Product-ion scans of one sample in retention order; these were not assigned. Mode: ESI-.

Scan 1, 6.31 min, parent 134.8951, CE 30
134.9396,1%; 134.9221,1%; 134.9167,1%; 134.8952,100%; 134.8685,3%;
134.0482,1%

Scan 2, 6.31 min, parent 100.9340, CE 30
100.9340,100%; 73.0298,1%; 59.0140,1%

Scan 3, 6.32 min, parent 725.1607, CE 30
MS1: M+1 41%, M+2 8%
539.1113,97%; 519.1065,100%; 479.0939,88%; 459.0873,68%; 439.0783,65%;
395.0508,70%; 375.0425,87%; 355.0359,80%; 340.0122,50%; 103.0410,97%

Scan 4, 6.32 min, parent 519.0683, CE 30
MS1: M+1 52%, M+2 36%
449.1349,59%; 341.0724,100%; 331.8441,59%; 324.7862,61%

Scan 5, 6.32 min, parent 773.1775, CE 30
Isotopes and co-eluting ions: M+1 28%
587.1288,27%; 567.1230,63%; 507.1036,41%; 487.0959,52%; 467.0897,46%;
447.0818,45%; 427.0766,38%; 407.0695,25%; 283.2644,30%; 281.2496,100%

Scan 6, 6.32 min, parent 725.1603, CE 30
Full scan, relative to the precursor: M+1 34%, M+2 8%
618.6058,28%; 540.1137,26%; 539.1081,49%; 519.1016,29%; 459.0890,29%;
355.0392,29%; 311.2973,38%; 279.2343,100%; 152.9970,31%; 78.9597,30%

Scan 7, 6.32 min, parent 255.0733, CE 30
92.6712,100%; 72.6364,90%

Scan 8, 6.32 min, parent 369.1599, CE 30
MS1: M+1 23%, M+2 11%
323.3331,100%; 323.1535,52%; 209.0688,15%; 168.9898,77%; 166.8943,10%;
70.8939,11%

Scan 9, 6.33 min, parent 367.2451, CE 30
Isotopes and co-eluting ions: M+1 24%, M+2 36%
282.9681,100%; 239.8448,95%; 128.0374,90%

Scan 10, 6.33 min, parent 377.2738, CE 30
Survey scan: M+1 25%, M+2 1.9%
301.3582,100%; 92.9257,90%

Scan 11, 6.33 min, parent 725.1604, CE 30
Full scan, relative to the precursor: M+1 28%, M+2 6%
539.1130,38%; 520.1097,36%; 519.1061,42%; 479.0905,43%; 376.0490,35%;
375.0428,42%; 355.0385,41%; 309.2817,32%; 279.2341,100%; 277.2195,40%

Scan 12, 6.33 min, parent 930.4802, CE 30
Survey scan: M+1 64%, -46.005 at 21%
885.4772,29%; 884.4747,100%; 656.3699,7%; 655.3635,41%; 638.3375,17%;
607.3635,8%; 491.2697,8%; 392.1984,13%; 245.1301,10%; 116.9290,50%

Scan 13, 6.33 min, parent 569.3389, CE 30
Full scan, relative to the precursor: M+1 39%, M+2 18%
523.3373,5%; 505.3211,3%; 392.2374,14%; 391.3014,3%; 391.2356,100%

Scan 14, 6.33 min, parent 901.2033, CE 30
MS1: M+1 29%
675.1435,64%; 655.1326,59%; 615.1212,45%; 595.1176,69%; 575.1097,98%;
555.1023,100%; 535.0975,92%; 515.0905,62%; 495.0848,49%; 116.9292,47%

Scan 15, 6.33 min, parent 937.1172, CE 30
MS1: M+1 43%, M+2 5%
711.1642,3%; 691.1566,7%; 671.1476,12%; 651.1391,7%; 571.1151,4%;
551.1065,6%; 268.2995,3%; 144.9241,23%; 100.9342,100%

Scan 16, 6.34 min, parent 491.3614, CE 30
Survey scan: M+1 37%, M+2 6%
491.3604,6%; 434.2649,10%; 433.2653,100%

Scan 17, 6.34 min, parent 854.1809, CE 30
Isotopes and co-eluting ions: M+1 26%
303.2339,100%; 283.2655,60%; 196.8963,21%

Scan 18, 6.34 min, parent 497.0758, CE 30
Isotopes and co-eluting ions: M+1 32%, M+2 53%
462.1003,12%; 461.0996,100%; 346.9233,3%; 329.0012,5%; 274.8830,8%;
100.9340,5%; 94.9813,6%; 61.9889,3%

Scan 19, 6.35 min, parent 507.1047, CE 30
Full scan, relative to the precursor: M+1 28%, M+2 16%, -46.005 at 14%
462.0995,14%; 461.1842,4%; 461.0998,100%; 347.0128,4%; 329.0038,8%

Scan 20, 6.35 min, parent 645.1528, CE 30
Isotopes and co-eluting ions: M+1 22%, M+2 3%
627.5237,100%; 513.1674,36%; 512.1702,52%; 479.1095,56%; 459.1033,35%;
439.0981,35%; 419.0892,73%; 399.0827,92%; 379.0802,48%; 359.0671,57%

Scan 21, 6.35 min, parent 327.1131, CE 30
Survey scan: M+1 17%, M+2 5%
309.2426,88%; 255.8330,83%; 231.8550,100%; 224.7633,85%; 181.9893,85%;
95.9356,86%; 51.0175,92%

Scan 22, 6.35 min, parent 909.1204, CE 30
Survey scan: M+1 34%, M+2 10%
801.8544,3%; 117.9295,4%; 116.9291,100%; 99.9264,6%

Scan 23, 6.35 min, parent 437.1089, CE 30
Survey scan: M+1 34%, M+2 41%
419.2642,3%; 401.1313,6%; 391.2390,7%; 287.0486,4%; 270.0349,8%;
269.0349,100%; 152.9963,19%; 116.9291,4%; 78.9595,5%; 51.0120,4%

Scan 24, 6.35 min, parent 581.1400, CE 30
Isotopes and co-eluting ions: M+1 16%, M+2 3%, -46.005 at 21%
575.0900,61%; 464.4670,78%; 345.7273,95%; 279.2357,87%; 131.8801,61%;
116.9293,100%

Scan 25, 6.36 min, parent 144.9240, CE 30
100.9341,100%; 55.3157,3%

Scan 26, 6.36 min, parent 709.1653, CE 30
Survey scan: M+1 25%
523.1132,84%; 503.1118,41%; 483.1021,62%; 463.0957,100%; 443.0899,97%;
423.0821,66%; 403.0742,51%; 388.9679,35%; 383.0706,47%; 363.0624,30%

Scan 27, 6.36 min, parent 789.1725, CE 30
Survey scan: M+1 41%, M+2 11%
584.1202,41%; 583.1143,46%; 439.0565,37%; 431.1909,34%; 419.0506,44%;
283.2652,41%; 281.2505,82%; 255.2337,68%; 152.9975,34%; 116.9293,100%

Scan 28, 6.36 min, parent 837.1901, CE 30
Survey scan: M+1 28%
631.1348,88%; 611.1295,100%; 571.1155,46%; 551.1077,69%; 531.1027,96%;
511.0967,86%; 491.0898,88%; 471.0833,73%; 451.0774,64%; 431.0696,37%

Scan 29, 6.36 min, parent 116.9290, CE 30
116.9291,100%; 99.9261,2%

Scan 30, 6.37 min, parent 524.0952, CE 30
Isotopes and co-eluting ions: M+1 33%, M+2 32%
392.2388,28%; 391.2357,100%; 390.9690,7%; 265.2394,4%; 61.9886,58%

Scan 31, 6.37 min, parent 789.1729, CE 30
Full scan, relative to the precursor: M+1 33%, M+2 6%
603.1227,48%; 583.1176,58%; 503.0965,43%; 431.1956,40%; 399.0446,44%;
283.2609,38%; 281.2481,100%; 255.2336,86%; 116.9294,65%; 103.0407,47%

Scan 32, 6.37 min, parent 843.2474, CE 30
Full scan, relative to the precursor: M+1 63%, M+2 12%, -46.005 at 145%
783.6401,35%; 561.1585,34%; 475.3201,20%; 443.1148,16%; 340.3308,22%;
339.3277,100%; 325.0728,62%; 305.2498,33%; 279.2343,53%; 152.9964,45%

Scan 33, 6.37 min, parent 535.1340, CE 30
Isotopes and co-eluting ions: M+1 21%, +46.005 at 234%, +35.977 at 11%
378.1627,83%; 241.7392,100%; 185.0307,93%

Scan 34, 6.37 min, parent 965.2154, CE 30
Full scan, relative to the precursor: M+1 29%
739.1572,43%; 719.1498,48%; 699.1439,33%; 659.1304,32%; 639.1243,52%;
619.1160,74%; 599.1099,63%; 579.1035,100%; 559.0997,48%; 539.0915,46%

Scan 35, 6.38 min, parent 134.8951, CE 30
134.9397,1%; 134.9222,1%; 134.9168,1%; 134.8952,100%; 134.8687,3%;
134.0477,1%

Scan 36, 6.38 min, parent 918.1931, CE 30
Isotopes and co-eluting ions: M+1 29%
420.5147,19%; 382.6525,19%; 344.8290,19%; 157.9611,22%; 148.8632,18%;
125.8451,18%; 116.9290,100%; 98.0784,19%

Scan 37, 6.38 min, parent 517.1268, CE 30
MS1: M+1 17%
347.0142,100%; 120.8290,52%

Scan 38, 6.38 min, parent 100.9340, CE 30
100.9341,100%; 73.0298,1%; 59.0140,1%

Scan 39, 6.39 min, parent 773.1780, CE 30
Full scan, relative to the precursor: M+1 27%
587.1273,22%; 567.1218,37%; 527.1091,22%; 507.1029,36%; 487.0966,32%;
467.0907,26%; 447.0818,22%; 283.2654,36%; 281.2497,100%; 196.8957,17%

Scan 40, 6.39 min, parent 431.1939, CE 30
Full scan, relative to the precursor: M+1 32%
431.1942,100%; 413.1854,16%; 341.0743,8%; 178.9123,25%; 177.9041,11%;
162.9163,14%; 95.0550,5%

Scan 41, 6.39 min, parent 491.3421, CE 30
434.2678,12%; 433.2649,100%; 411.2215,11%

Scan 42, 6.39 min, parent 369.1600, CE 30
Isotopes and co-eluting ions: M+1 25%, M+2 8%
323.3335,100%; 323.1550,62%; 270.0704,18%; 168.9900,66%

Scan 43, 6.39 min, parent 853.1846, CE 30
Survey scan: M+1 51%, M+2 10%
647.1336,78%; 627.1233,99%; 607.1224,48%; 587.1101,46%; 567.1026,49%;
547.0972,100%; 527.0936,96%; 507.0874,50%; 443.0488,39%; 423.0438,62%

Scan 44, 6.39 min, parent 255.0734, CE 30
175.4437,100%; 173.5846,95%; 135.1904,82%; 88.2195,83%

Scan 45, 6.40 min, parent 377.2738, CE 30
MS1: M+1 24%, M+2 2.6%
226.0112,80%; 180.9828,80%; 172.0121,100%; 106.4097,78%; 95.1937,87%;
74.1390,91%; 66.1028,97%; 53.8067,79%

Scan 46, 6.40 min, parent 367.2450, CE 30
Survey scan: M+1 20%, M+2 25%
107.8190,92%; 79.8332,100%; 56.8846,95%

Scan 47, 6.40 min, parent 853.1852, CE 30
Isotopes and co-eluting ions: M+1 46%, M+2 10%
647.1313,47%; 628.1281,48%; 627.1242,42%; 547.0970,37%; 527.0956,34%;
508.0848,24%; 507.0865,25%; 303.2344,100%; 283.2652,53%; 196.8951,31%

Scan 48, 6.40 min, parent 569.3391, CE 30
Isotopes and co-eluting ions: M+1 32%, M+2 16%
523.3331,4%; 392.2379,14%; 391.2355,100%

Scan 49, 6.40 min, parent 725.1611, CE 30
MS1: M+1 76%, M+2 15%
461.0155,87%; 417.4703,69%; 281.2496,64%; 279.2348,100%; 152.9968,73%;
150.1571,71%

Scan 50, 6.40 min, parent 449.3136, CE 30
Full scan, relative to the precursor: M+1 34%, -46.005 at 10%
385.1356,12%; 353.2009,11%; 271.0325,100%; 270.0353,18%; 269.0364,24%;
145.0628,10%

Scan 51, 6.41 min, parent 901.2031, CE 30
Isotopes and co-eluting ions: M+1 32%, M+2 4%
675.1423,85%; 655.1353,71%; 615.1224,59%; 595.1157,72%; 575.1094,96%;
555.1023,100%; 535.0958,88%; 515.0902,76%; 495.0837,64%; 475.0759,54%

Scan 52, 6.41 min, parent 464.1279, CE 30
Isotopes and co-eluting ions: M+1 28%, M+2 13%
459.5257,5%; 458.0430,5%; 406.2369,16%; 405.2347,47%; 267.2359,10%;
107.8888,5%; 100.1374,4%; 61.9886,100%

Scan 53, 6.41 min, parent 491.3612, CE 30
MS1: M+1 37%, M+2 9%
491.3583,5%; 434.2662,12%; 433.2648,100%; 411.2253,5%

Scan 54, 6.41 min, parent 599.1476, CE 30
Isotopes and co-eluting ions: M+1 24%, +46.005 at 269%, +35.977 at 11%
585.6161,86%; 373.0869,100%; 116.0101,75%

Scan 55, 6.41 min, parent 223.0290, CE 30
223.0291,100%; 198.7740,2%; 110.7329,2%; 63.4979,2%

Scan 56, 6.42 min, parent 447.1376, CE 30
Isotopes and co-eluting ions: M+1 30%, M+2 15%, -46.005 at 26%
401.1323,4%; 270.0353,7%; 269.0348,100%

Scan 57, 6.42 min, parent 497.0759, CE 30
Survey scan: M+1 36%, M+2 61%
462.1004,23%; 461.0999,100%; 317.8865,14%; 97.0588,14%

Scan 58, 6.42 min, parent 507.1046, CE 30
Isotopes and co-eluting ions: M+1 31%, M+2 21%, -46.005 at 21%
462.0962,12%; 461.0994,100%; 329.0021,8%

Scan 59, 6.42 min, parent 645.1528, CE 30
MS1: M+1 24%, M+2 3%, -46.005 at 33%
627.5224,100%; 513.1685,38%; 512.1725,67%; 511.1699,29%; 479.1100,48%;
459.0999,29%; 419.0893,57%; 399.0822,72%; 379.0764,32%; 359.0700,28%

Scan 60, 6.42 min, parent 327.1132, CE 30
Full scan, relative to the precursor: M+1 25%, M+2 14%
309.2438,100%; 305.3244,60%; 174.7972,61%; 101.0389,56%; 78.9976,70%

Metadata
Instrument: Thermo Orbitrap Exploris 120
Study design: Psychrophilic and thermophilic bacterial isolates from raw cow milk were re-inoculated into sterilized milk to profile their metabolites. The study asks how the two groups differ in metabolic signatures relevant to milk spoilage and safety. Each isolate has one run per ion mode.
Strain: isolate DR1
Group: thermophile
Material: sterilized milk culture
Method: negative ion mode
Treatment: thermophilic isolate inoculated, 55 C for 48 hours
Project: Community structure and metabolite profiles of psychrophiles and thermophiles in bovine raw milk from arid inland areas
